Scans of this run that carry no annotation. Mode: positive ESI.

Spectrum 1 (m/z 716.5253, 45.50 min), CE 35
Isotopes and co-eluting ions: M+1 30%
(575.456, 1.00)

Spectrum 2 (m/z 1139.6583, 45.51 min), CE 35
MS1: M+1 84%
(914.573, 0.02)
(1010.667, 0.04)
(1053.496, 0.04)
(1081.557, 1.00)
(1082.609, 0.03)
(1111.562, 0.03)
(1121.561, 0.38)
(1122.449, 0.01)

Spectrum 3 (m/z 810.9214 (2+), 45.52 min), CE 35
(666.028, 0.13)
(679.829, 0.25)
(680.450, 0.28)
(722.628, 0.13)
(736.553, 1.00)
(737.428, 0.12)
(787.868, 0.10)
(788.544, 0.09)
(793.162, 0.09)
(1065.409, 0.08)
(1164.463, 0.15)
(1165.577, 0.09)
(1221.488, 0.07)
(1222.625, 0.04)

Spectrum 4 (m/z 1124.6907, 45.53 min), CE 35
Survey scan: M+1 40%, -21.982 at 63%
(863.540, 0.01)
(864.469, 0.03)
(899.518, 0.01)
(949.660, 0.02)
(994.609, 0.02)
(995.624, 0.07)
(1038.608, 0.04)
(1062.659, 0.01)
(1065.768, 0.25)
(1066.600, 1.00)
(1067.668, 0.02)
(1096.624, 0.04)
(1105.842, 0.05)
(1106.657, 0.25)

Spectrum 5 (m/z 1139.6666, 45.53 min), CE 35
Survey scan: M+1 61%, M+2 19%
(879.654, 0.01)
(914.445, 0.01)
(1010.551, 0.03)
(1053.573, 0.03)
(1081.550, 1.00)
(1082.596, 0.03)
(1111.593, 0.03)
(1121.536, 0.41)
(1122.626, 0.01)

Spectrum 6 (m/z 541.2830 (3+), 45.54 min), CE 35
(456.193, 0.02)
(482.074, 0.03)
(491.308, 0.17)
(497.668, 0.07)
(509.684, 0.14)
(510.519, 0.02)
(524.756, 0.02)
(525.693, 0.10)
(582.908, 0.03)
(626.358, 0.03)
(679.822, 0.04)
(680.425, 0.03)
(736.265, 1.00)
(736.914, 0.78)

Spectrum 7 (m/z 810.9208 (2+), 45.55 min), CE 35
(666.058, 0.18)
(679.776, 0.45)
(680.457, 0.38)
(722.639, 0.21)
(728.045, 0.11)
(736.250, 1.00)
(736.977, 0.80)
(788.052, 0.28)
(793.486, 0.15)
(994.394, 0.08)
(1065.486, 0.09)
(1164.570, 0.22)
(1165.567, 0.13)
(1221.526, 0.11)

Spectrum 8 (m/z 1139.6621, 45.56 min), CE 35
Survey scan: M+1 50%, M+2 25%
(914.522, 0.01)
(1010.442, 0.04)
(1053.598, 0.03)
(1081.553, 1.00)
(1082.575, 0.02)
(1111.555, 0.02)
(1121.546, 0.36)
(1122.601, 0.01)

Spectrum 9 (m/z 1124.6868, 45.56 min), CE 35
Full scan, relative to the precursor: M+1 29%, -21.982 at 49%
(864.514, 0.02)
(949.582, 0.01)
(994.582, 0.02)
(995.663, 0.09)
(1037.631, 0.01)
(1038.595, 0.03)
(1062.596, 0.02)
(1065.656, 0.27)
(1066.635, 1.00)
(1067.661, 0.03)
(1096.580, 0.04)
(1105.755, 0.08)
(1106.643, 0.24)
(1107.622, 0.01)

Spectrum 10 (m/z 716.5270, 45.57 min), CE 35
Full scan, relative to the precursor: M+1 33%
(575.497, 1.00)

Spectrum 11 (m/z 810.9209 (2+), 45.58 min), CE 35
(666.049, 0.12)
(680.062, 0.51)
(680.911, 0.09)
(722.659, 0.13)
(736.578, 1.00)
(737.429, 0.13)
(787.791, 0.11)
(788.407, 0.09)
(793.081, 0.07)
(994.468, 0.05)
(1065.427, 0.07)
(1164.505, 0.17)
(1165.557, 0.11)
(1221.450, 0.06)

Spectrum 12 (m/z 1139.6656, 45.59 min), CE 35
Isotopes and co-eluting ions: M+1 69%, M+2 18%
(1010.453, 0.04)
(1053.607, 0.03)
(1081.564, 1.00)
(1082.594, 0.05)
(1111.541, 0.03)
(1121.560, 0.41)
(1122.750, 0.01)

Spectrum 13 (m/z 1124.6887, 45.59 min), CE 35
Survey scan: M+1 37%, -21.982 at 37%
(863.694, 0.01)
(864.505, 0.02)
(899.644, 0.01)
(994.577, 0.03)
(995.545, 0.08)
(1038.602, 0.04)
(1062.694, 0.02)
(1065.752, 0.36)
(1066.653, 1.00)
(1067.678, 0.04)
(1096.615, 0.04)
(1105.788, 0.07)
(1106.663, 0.26)
(1107.484, 0.01)

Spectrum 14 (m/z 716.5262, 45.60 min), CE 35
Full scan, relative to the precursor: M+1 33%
(575.462, 1.00)

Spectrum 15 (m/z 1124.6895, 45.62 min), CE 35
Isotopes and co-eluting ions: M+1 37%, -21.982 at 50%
(864.446, 0.02)
(899.629, 0.01)
(994.804, 0.03)
(995.585, 0.07)
(1037.550, 0.01)
(1038.559, 0.04)
(1062.749, 0.02)
(1065.651, 0.28)
(1066.592, 1.00)
(1067.639, 0.05)
(1095.602, 0.01)
(1096.658, 0.05)
(1105.589, 0.05)
(1106.600, 0.28)

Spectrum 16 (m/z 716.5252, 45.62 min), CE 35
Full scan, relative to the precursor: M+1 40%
(575.473, 1.00)

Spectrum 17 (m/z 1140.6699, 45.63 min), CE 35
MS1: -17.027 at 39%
(914.484, 0.02)
(915.588, 0.01)
(1010.511, 0.04)
(1011.568, 0.04)
(1053.578, 0.03)
(1054.602, 0.02)
(1078.677, 0.01)
(1081.563, 1.00)
(1082.555, 0.83)
(1083.484, 0.01)
(1111.521, 0.03)
(1112.612, 0.02)
(1121.580, 0.36)
(1122.563, 0.35)

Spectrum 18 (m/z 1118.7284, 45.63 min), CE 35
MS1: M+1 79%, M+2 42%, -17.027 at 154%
(480.139, 0.28)
(574.076, 0.61)
(609.993, 0.68)
(770.406, 0.39)
(937.656, 0.31)
(961.718, 0.28)
(995.705, 1.00)
(1028.909, 0.53)
(1091.723, 0.43)

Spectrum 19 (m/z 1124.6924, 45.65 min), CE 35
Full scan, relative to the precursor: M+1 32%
(863.492, 0.02)
(864.518, 0.02)
(949.662, 0.01)
(994.619, 0.04)
(995.595, 0.07)
(1038.672, 0.03)
(1062.766, 0.01)
(1065.625, 0.43)
(1066.603, 1.00)
(1067.532, 0.04)
(1095.593, 0.02)
(1096.571, 0.04)
(1105.648, 0.09)
(1106.612, 0.24)

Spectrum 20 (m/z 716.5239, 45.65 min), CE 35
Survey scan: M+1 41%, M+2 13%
(575.408, 1.00)

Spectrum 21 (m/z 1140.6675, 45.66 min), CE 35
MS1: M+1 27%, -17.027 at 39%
(880.426, 0.01)
(915.469, 0.01)
(1010.516, 0.01)
(1011.547, 0.05)
(1054.639, 0.03)
(1081.658, 0.21)
(1082.575, 1.00)
(1083.667, 0.03)
(1112.625, 0.03)
(1122.027, 0.09)
(1122.669, 0.38)

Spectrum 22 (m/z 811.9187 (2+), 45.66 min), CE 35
(666.711, 0.20)
(679.969, 0.14)
(680.713, 0.55)
(681.473, 0.16)
(723.357, 0.13)
(736.884, 0.72)
(737.536, 1.00)
(788.858, 0.20)
(789.598, 0.10)
(794.200, 0.18)
(1066.552, 0.07)
(1165.570, 0.17)
(1166.529, 0.18)
(1223.576, 0.08)

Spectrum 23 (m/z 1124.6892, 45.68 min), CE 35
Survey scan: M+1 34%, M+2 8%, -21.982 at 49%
(863.395, 0.01)
(864.498, 0.02)
(899.453, 0.01)
(949.592, 0.01)
(994.741, 0.02)
(995.595, 0.08)
(1038.680, 0.04)
(1062.605, 0.02)
(1065.749, 0.18)
(1066.625, 1.00)
(1067.674, 0.03)
(1096.524, 0.05)
(1105.779, 0.03)
(1106.621, 0.25)

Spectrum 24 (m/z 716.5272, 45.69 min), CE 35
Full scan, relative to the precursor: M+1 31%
(575.439, 1.00)

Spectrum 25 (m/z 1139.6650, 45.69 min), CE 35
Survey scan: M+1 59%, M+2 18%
(879.517, 0.01)
(914.532, 0.01)
(1010.541, 0.03)
(1053.577, 0.03)
(1081.544, 1.00)
(1082.531, 0.03)
(1111.583, 0.03)
(1121.532, 0.36)

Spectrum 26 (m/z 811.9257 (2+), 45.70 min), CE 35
(666.607, 0.12)
(680.235, 0.31)
(680.981, 0.41)
(723.372, 0.15)
(728.588, 0.07)
(736.736, 0.46)
(737.479, 1.00)
(788.955, 0.29)
(793.832, 0.09)
(794.477, 0.07)
(802.544, 0.07)
(1165.498, 0.14)
(1166.484, 0.14)
(1223.550, 0.09)

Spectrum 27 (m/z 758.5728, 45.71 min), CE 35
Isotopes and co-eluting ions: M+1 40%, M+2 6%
(333.132, 0.05)
(409.651, 0.18)
(465.273, 0.06)
(478.008, 0.10)
(496.270, 0.14)
(502.373, 0.29)
(520.314, 0.06)
(561.439, 0.14)
(573.423, 0.06)
(615.902, 0.60)
(617.470, 1.00)
(702.310, 0.08)
(740.390, 0.18)
(741.990, 0.05)

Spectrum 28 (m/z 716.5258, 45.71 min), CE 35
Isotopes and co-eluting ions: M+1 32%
(575.418, 1.00)

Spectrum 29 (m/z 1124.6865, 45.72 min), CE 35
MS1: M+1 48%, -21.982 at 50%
(863.424, 0.02)
(864.573, 0.02)
(949.526, 0.02)
(994.598, 0.05)
(995.609, 0.07)
(1037.614, 0.03)
(1038.622, 0.04)
(1065.657, 0.58)
(1066.603, 1.00)
(1067.533, 0.03)
(1095.646, 0.02)
(1096.623, 0.04)
(1105.602, 0.13)
(1106.600, 0.25)

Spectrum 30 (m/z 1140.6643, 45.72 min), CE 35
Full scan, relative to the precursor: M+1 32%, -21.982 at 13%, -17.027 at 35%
(1010.516, 0.01)
(1011.612, 0.05)
(1054.534, 0.03)
(1081.512, 0.30)
(1082.570, 1.00)
(1083.532, 0.02)
(1111.903, 0.02)
(1112.706, 0.02)
(1121.692, 0.12)
(1122.623, 0.38)

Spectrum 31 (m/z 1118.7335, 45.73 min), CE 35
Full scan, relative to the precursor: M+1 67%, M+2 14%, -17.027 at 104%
(459.265, 0.15)
(574.226, 0.39)
(667.435, 0.26)
(725.188, 0.18)
(862.845, 1.00)
(920.332, 0.28)
(1091.738, 0.14)

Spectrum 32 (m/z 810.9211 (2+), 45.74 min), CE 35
(665.922, 0.22)
(679.786, 0.50)
(680.433, 0.46)
(722.372, 0.14)
(723.104, 0.08)
(736.264, 1.00)
(736.976, 0.81)
(788.071, 0.31)
(793.297, 0.11)
(1065.507, 0.10)
(1164.491, 0.31)
(1165.477, 0.19)
(1221.405, 0.11)
(1222.555, 0.08)

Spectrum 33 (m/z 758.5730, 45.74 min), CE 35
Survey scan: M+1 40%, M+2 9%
(386.919, 0.12)
(478.397, 0.25)
(488.856, 0.14)
(496.159, 0.15)
(502.468, 0.60)
(573.387, 0.09)
(575.608, 0.09)
(611.496, 0.09)
(615.627, 0.20)
(616.351, 0.27)
(617.448, 1.00)
(641.533, 0.24)
(715.539, 0.16)
(740.082, 0.09)

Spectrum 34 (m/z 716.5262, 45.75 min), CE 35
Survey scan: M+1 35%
(575.422, 1.00)

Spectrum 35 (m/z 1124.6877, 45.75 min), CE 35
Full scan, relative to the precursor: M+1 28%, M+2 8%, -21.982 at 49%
(863.544, 0.02)
(864.508, 0.02)
(994.565, 0.05)
(995.608, 0.06)
(1037.579, 0.01)
(1038.616, 0.03)
(1062.676, 0.02)
(1065.552, 0.55)
(1066.589, 1.00)
(1067.558, 0.03)
(1095.619, 0.02)
(1096.663, 0.04)
(1105.664, 0.14)
(1106.642, 0.26)

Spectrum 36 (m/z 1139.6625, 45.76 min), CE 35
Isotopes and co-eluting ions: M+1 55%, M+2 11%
(879.308, 0.01)
(914.493, 0.02)
(1010.519, 0.05)
(1053.483, 0.02)
(1081.583, 1.00)
(1082.604, 0.03)
(1111.600, 0.03)
(1121.590, 0.38)
(1122.639, 0.01)

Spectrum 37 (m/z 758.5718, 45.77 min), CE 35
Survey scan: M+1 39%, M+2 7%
(253.104, 0.13)
(320.148, 0.06)
(376.187, 0.08)
(478.496, 0.18)
(496.327, 0.38)
(500.248, 0.14)
(501.283, 0.11)
(502.486, 0.63)
(520.718, 0.25)
(573.650, 0.17)
(616.647, 1.00)
(617.563, 0.61)
(677.059, 0.09)
(704.704, 0.09)

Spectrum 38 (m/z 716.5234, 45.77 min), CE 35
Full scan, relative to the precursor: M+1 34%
(574.919, 0.07)
(575.522, 1.00)

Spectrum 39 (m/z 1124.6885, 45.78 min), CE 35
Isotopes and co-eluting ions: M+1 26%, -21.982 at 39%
(863.519, 0.02)
(864.530, 0.02)
(994.551, 0.05)
(995.625, 0.06)
(1037.833, 0.02)
(1038.674, 0.03)
(1062.672, 0.01)
(1065.532, 0.56)
(1066.574, 1.00)
(1067.694, 0.03)
(1095.609, 0.02)
(1096.607, 0.03)
(1105.581, 0.11)
(1106.564, 0.25)

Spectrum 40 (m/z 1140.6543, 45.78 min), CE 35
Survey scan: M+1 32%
(914.479, 0.01)
(915.530, 0.01)
(1010.553, 0.02)
(1011.583, 0.03)
(1053.519, 0.02)
(1054.620, 0.03)
(1081.626, 0.68)
(1082.580, 1.00)
(1083.568, 0.01)
(1111.505, 0.02)
(1112.503, 0.03)
(1121.608, 0.26)
(1122.592, 0.42)

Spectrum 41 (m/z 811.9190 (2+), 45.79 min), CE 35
(666.281, 0.11)
(667.080, 0.09)
(680.589, 0.59)
(681.455, 0.10)
(723.617, 0.10)
(728.672, 0.07)
(736.693, 0.34)
(737.452, 1.00)
(788.860, 0.18)
(789.539, 0.08)
(794.080, 0.13)
(1164.497, 0.08)
(1165.558, 0.11)
(1166.538, 0.14)

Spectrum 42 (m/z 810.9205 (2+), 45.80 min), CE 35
(666.058, 0.14)
(680.024, 0.50)
(680.944, 0.05)
(722.681, 0.15)
(727.904, 0.08)
(736.555, 1.00)
(737.461, 0.12)
(788.067, 0.22)
(793.155, 0.08)
(994.431, 0.05)
(1065.417, 0.08)
(1164.451, 0.23)
(1165.556, 0.11)
(1221.524, 0.08)

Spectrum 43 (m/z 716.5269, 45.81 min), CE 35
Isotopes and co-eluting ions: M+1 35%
(575.453, 1.00)

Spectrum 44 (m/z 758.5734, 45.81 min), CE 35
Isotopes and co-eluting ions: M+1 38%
(460.561, 0.05)
(494.153, 0.05)
(496.322, 0.49)
(502.327, 0.19)
(532.543, 0.06)
(573.642, 0.06)
(575.379, 0.20)
(615.244, 0.09)
(616.236, 0.06)
(617.453, 1.00)
(674.710, 0.07)
(698.208, 0.08)
(740.421, 0.19)
(744.026, 0.08)

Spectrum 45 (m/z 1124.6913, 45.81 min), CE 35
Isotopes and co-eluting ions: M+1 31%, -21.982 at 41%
(863.454, 0.02)
(864.543, 0.03)
(899.628, 0.01)
(994.566, 0.02)
(995.527, 0.08)
(1038.669, 0.03)
(1062.793, 0.01)
(1065.805, 0.34)
(1066.619, 1.00)
(1067.683, 0.04)
(1096.625, 0.04)
(1105.801, 0.07)
(1106.663, 0.27)
(1107.682, 0.01)

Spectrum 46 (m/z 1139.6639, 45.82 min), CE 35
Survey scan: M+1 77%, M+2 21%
(1010.461, 0.04)
(1053.591, 0.03)
(1081.553, 1.00)
(1082.568, 0.04)
(1111.695, 0.03)
(1121.547, 0.38)
(1122.658, 0.02)

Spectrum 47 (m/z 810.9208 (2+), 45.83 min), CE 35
(665.764, 0.10)
(679.788, 0.47)
(680.459, 0.47)
(722.376, 0.14)
(723.134, 0.15)
(736.277, 0.95)
(737.015, 1.00)
(787.852, 0.18)
(788.629, 0.15)
(793.155, 0.11)
(1065.458, 0.16)
(1164.512, 0.30)
(1165.520, 0.16)
(1221.518, 0.14)

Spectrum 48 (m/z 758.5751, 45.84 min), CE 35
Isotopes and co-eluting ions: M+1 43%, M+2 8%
(432.999, 0.18)
(435.191, 0.19)
(449.449, 0.23)
(478.323, 0.63)
(496.325, 0.75)
(502.268, 0.90)
(520.276, 0.17)
(558.730, 0.29)
(586.821, 0.45)
(617.218, 1.00)
(618.847, 0.36)
(699.545, 0.16)
(722.526, 0.16)
(739.312, 0.24)

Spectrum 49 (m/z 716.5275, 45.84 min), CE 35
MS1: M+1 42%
(575.464, 1.00)

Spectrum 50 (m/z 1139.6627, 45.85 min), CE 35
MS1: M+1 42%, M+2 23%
(914.499, 0.01)
(1010.518, 0.04)
(1053.545, 0.03)
(1077.567, 0.01)
(1081.517, 1.00)
(1082.565, 0.03)
(1111.598, 0.03)
(1121.579, 0.41)
(1122.611, 0.01)

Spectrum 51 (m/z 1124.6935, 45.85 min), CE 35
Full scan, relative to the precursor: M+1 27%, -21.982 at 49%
(863.371, 0.01)
(864.459, 0.02)
(899.526, 0.01)
(949.512, 0.01)
(994.715, 0.02)
(995.604, 0.07)
(1037.822, 0.01)
(1038.617, 0.03)
(1065.805, 0.21)
(1066.586, 1.00)
(1067.630, 0.04)
(1096.529, 0.04)
(1105.944, 0.04)
(1106.636, 0.25)

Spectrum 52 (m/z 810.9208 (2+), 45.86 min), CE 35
(666.112, 0.12)
(680.058, 0.50)
(722.701, 0.13)
(736.614, 1.00)
(737.417, 0.07)
(788.105, 0.18)
(792.884, 0.05)
(793.575, 0.07)
(994.386, 0.05)
(1065.413, 0.08)
(1164.544, 0.18)
(1165.502, 0.10)
(1221.436, 0.06)
(1222.639, 0.06)

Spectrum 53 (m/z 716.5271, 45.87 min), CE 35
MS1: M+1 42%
(575.428, 1.00)

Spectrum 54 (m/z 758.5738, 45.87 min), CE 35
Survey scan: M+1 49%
(293.039, 0.08)
(441.776, 0.08)
(478.370, 0.22)
(496.419, 0.15)
(502.309, 0.32)
(553.825, 0.19)
(595.919, 0.12)
(615.393, 0.11)
(616.738, 0.24)
(617.608, 1.00)
(630.629, 0.09)
(660.588, 0.17)
(721.506, 0.07)
(740.293, 0.12)

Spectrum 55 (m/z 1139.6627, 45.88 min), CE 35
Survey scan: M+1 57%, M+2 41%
(879.439, 0.01)
(914.666, 0.01)
(1010.530, 0.04)
(1053.687, 0.03)
(1081.571, 1.00)
(1082.489, 0.03)
(1111.581, 0.03)
(1121.552, 0.39)
(1122.571, 0.01)

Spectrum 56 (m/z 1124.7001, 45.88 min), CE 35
(864.447, 0.02)
(899.668, 0.02)
(949.658, 0.02)
(994.581, 0.02)
(995.583, 0.07)
(1038.628, 0.04)
(1062.606, 0.01)
(1065.823, 0.29)
(1066.628, 1.00)
(1067.649, 0.04)
(1096.603, 0.05)
(1105.868, 0.06)
(1106.643, 0.24)
(1107.762, 0.01)

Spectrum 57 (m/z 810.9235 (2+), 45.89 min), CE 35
(665.745, 0.08)
(666.388, 0.06)
(680.007, 0.48)
(722.396, 0.07)
(723.103, 0.06)
(736.559, 1.00)
(737.408, 0.10)
(787.787, 0.08)
(788.542, 0.10)
(793.136, 0.08)
(1065.447, 0.06)
(1164.521, 0.14)
(1165.555, 0.08)
(1221.511, 0.06)

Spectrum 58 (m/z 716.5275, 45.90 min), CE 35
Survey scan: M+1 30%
(575.416, 1.00)

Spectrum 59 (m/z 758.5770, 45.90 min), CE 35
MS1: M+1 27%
(478.078, 0.42)
(496.264, 1.00)
(502.375, 0.86)
(520.563, 0.37)
(533.462, 0.21)
(558.694, 0.46)
(594.584, 0.27)
(604.557, 0.32)
(616.838, 0.61)
(617.585, 0.90)
(629.981, 0.33)
(635.244, 0.19)
(697.568, 0.22)
(736.378, 0.52)

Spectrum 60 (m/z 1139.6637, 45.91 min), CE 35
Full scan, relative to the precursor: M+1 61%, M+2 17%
(914.516, 0.01)
(1010.444, 0.05)
(1053.656, 0.03)
(1081.533, 1.00)
(1082.707, 0.02)
(1111.611, 0.02)
(1121.573, 0.35)
(1122.485, 0.01)

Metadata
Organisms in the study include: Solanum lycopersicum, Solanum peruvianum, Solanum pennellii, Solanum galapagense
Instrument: LTQ-FT (Thermo Fisher Scientific)
Sample: cultivar: LA1408; tissue: fruit; organism: Solanum galapagense
Data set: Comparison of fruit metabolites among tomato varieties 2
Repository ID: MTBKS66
